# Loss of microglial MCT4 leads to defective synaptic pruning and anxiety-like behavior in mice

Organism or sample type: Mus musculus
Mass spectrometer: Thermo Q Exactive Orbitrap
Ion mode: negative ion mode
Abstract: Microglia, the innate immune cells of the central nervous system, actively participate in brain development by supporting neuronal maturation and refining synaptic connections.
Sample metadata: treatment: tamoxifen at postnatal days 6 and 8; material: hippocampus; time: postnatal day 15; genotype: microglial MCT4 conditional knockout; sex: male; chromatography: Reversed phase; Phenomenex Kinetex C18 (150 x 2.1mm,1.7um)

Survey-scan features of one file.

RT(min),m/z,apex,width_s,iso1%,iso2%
0.54,387.035,8.8e4,2,-,-
0.54,336.050,7.6e4,3,-,-
0.54,232.939,7.4e4,2,-,-
0.54,421.987,7.3e4,1,-,-
0.54,145.049,6.1e4,2,-,-
0.54,247.057,5.8e4,2,-,-
0.54,184.985,5.4e4,2,-,-
0.54,256.043,5.4e4,2,-,-
0.54,435.118,4.9e4,1,-,-
0.54,306.040,4.6e4,2,-,-
0.54,604.070,4.3e4,2,-,-
0.54,281.045,4.2e4,2,-,-
0.54,563.112,4.1e4,1,-,-
0.54,317.098,4.1e4,3,-,-
0.54,131.034,4.0e4,3,-,-
0.54,308.955,3.7e4,2,-,-
0.54,293.942,3.7e4,2,-,-
0.54,290.979,3.7e4,2,-,-
0.54,289.981,3.3e4,2,-,-
0.54,131.047,2.8e4,2,-,-
0.54,210.028,2.8e4,2,-,-
0.54,144.065,2.8e4,2,-,-
0.54,204.051,2.7e4,1,-,-
0.54,182.995,2.5e4,2,-,-
0.54,535.036,2.5e4,1,-,-
0.54,100.932,2.3e4,2,-,-
0.54,302.044,1.9e4,2,-,-
0.54,271.057,1.7e4,3,-,-
0.54,353.029,1.7e4,3,-,-
0.54,268.916,9.9e4,1,-,-
0.54,111.007,9.6e4,4,-,-
0.54,519.051,8.1e4,1,-,-
0.54,429.020,6.5e4,1,-,-
0.54,246.939,5.5e4,2,-,-
0.54,533.103,3.2e4,4,-,-
0.54,382.100,2.6e4,1,-,-
0.54,352.045,2.4e4,2,-,-
0.55,498.076,9.6e4,1,-,-
0.55,489.041,9.2e4,1,-,-
0.55,176.526,6.9e4,3,-,-
0.55,391.976,6.6e4,1,-,-
0.55,307.958,5.9e4,2,-,-
0.55,306.066,4.6e4,3,-,-
0.55,399.009,3.9e4,1,-,-
0.55,386.033,3.8e4,2,-,-
0.55,442.017,2.0e4,1,-,-
0.55,258.072,1.9e4,3,-,-
0.55,134.046,1.5e4,3,-,-
0.55,387.009,9.3e4,1,-,-
0.55,199.000,8.4e4,3,-,-
0.55,103.002,7.4e4,3,-,-
0.55,230.990,6.9e4,1,-,-
0.55,198.917,6.0e4,2,-,-
0.55,398.025,5.9e4,2,-,-
0.55,197.894,5.6e4,2,-,-
0.55,268.983,4.7e4,1,-,-
0.55,709.119,4.7e4,3,-,-
0.55,243.027,4.6e4,2,-,-
0.55,518.982,4.5e4,1,-,-
0.55,459.031,4.3e4,1,-,-
0.55,306.939,3.9e4,1,-,-
0.55,261.038,3.9e4,2,-,-
0.55,284.978,3.8e4,1,-,-
0.55,417.020,3.1e4,1,-,-
0.56,196.950,9.8e4,2,-,-
0.56,402.037,7.7e4,2,-,-
0.56,577.059,6.8e4,2,-,-
0.56,382.550,5.5e4,1,-,-
0.56,364.944,5.0e4,1,-,-
0.56,447.817,3.9e4,1,-,-
0.56,80.962,3.2e4,3,-,-
0.56,333.028,2.7e4,2,-,-
0.56,213.016,1.9e4,1,-,-
0.56,558.004,9.9e4,1,-,-
0.56,96.964,8.3e4,4,-,-
0.56,138.979,7.8e4,3,-,-
0.56,671.075,6.6e4,2,-,-
0.56,233.077,6.4e4,2,-,-
0.56,891.039,5.5e4,1,-,-
0.56,178.939,4.6e4,2,-,-
0.56,397.039,4.0e4,2,-,-
0.56,379.946,3.5e4,1,-,-
0.56,418.032,2.5e4,3,-,-
0.57,258.038,9.3e4,2,-,-
0.57,241.011,9.1e4,2,-,-
0.57,253.049,8.6e4,2,-,-
0.57,341.999,8.5e4,1,-,-
0.57,96.972,8.5e4,4,-,-
0.57,371.014,8.3e4,2,-,-
0.57,85.028,8.1e4,5,-,-
0.57,189.051,8.0e4,2,-,-
0.57,331.071,6.9e4,2,-,-
0.57,251.988,6.9e4,2,-,-
0.57,183.970,6.0e4,2,-,-
0.57,275.125,6.0e4,2,-,-
0.57,363.981,5.3e4,2,-,-
0.57,245.970,5.3e4,2,-,-
0.57,466.998,5.2e4,2,-,-
0.57,97.972,5.1e4,2,-,-
0.57,257.006,4.8e4,3,-,-
0.57,315.081,4.7e4,2,-,-
0.57,547.120,4.5e4,2,-,-
0.57,487.099,4.4e4,3,-,-
0.57,282.084,3.6e4,3,-,-
0.57,219.061,3.4e4,2,-,-
0.57,585.076,3.2e4,2,-,-
0.57,345.024,3.0e4,6,-,-
0.57,192.990,2.5e4,3,-,-
0.57,335.965,9.8e4,1,-,-
0.57,152.994,9.2e4,2,-,-
0.57,560.139,8.4e4,2,-,-
0.57,684.012,8.4e4,1,-,-
0.57,288.083,8.2e4,3,-,-
0.57,378.012,8.2e4,2,-,-
0.57,294.029,7.6e4,2,-,-
0.57,226.996,7.5e4,3,-,-
0.57,321.087,7.3e4,2,-,-
0.57,279.083,7.0e4,1,-,-
0.57,72.991,6.8e4,4,-,-
0.57,628.082,6.1e4,2,-,-
0.57,203.066,6.0e4,2,-,-
0.57,433.942,5.4e4,1,-,-
0.57,523.074,5.4e4,2,-,-
0.57,301.065,5.3e4,2,-,-
0.57,224.924,5.0e4,2,-,-
0.57,231.098,4.9e4,2,-,-
0.57,145.013,4.8e4,4,-,-
0.57,154.974,4.6e4,5,-,-
0.57,129.031,4.4e4,3,-,-
0.57,260.088,3.8e4,2,-,-
0.57,357.947,3.8e4,2,-,-
0.57,185.011,3.6e4,2,-,-
0.57,290.099,2.6e4,4,-,-
0.57,404.998,2.3e4,2,-,-
0.57,270.073,2.1e4,4,-,-
0.58,290.088,8.9e4,2,-,-
0.58,155.864,8.9e4,1,-,-
0.58,475.988,8.6e4,2,-,-
0.58,502.030,8.3e4,2,-,-
0.58,413.072,8.2e4,1,-,-
0.58,344.075,8.1e4,2,-,-
0.58,587.119,8.0e4,2,-,-
0.58,259.970,7.9e4,3,-,-
0.58,263.070,7.3e4,2,-,-
0.58,337.077,7.1e4,1,-,-
0.58,126.986,7.1e4,1,-,-
0.58,434.096,6.7e4,1,-,-
0.58,519.030,6.5e4,1,-,-
0.58,530.104,6.3e4,2,-,-
0.58,333.049,5.8e4,1,-,-
0.58,99.007,5.7e4,2,-,-
0.58,238.939,5.7e4,2,-,-
0.58,112.953,5.6e4,2,-,-
0.58,287.052,5.1e4,2,-,-
0.58,315.096,5.0e4,2,-,-
0.58,138.889,4.5e4,2,-,-
0.58,177.984,4.5e4,1,-,-
0.58,186.044,4.4e4,2,-,-
0.58,331.045,4.3e4,2,-,-
0.58,248.968,4.2e4,3,-,-
0.58,105.018,4.0e4,3,-,-
0.58,669.134,3.8e4,2,-,-
0.58,254.078,3.6e4,2,-,-
0.58,141.007,3.6e4,2,-,-
0.58,163.839,3.6e4,1,-,-
0.58,95.951,3.2e4,2,-,-
0.58,122.974,2.9e4,2,-,-
0.58,96.007,2.7e4,4,-,-
0.58,247.013,2.2e4,3,-,-
0.58,226.011,2.0e4,2,-,-
0.58,116.034,9.4e4,2,-,-
0.58,98.965,7.2e4,2,-,-
0.58,189.039,6.5e4,1,-,-
0.58,142.015,5.8e4,2,-,-
0.58,122.984,5.7e4,2,-,-
0.58,219.969,4.6e4,3,-,-
0.58,309.046,4.1e4,3,-,-
0.58,163.023,3.8e4,1,-,-
0.58,470.130,3.5e4,2,-,-
0.58,566.104,2.8e4,2,-,-
0.58,630.161,2.5e4,1,-,-
0.59,613.160,1.0e5,2,-,-
0.59,134.045,6.5e4,1,-,-
0.59,281.068,4.9e4,2,-,-
0.59,133.990,3.9e4,1,-,-
0.59,217.082,3.7e4,3,-,-
0.59,627.098,3.6e4,1,-,-
0.59,206.000,3.2e4,3,-,-
0.59,286.060,2.0e4,2,-,-
0.60,426.035,6.2e4,3,-,-
0.60,146.982,2.2e4,2,-,-
0.60,466.013,2.0e4,2,-,-
0.60,586.095,9.2e4,1,-,-
0.60,199.037,6.6e4,3,-,-
0.60,239.937,2.9e4,4,-,-
0.60,158.892,2.0e4,3,-,-
0.61,154.927,6.5e4,4,-,-
0.61,197.969,4.6e4,3,-,-
0.61,223.926,2.9e4,3,-,-
0.61,156.924,2.7e4,3,-,-
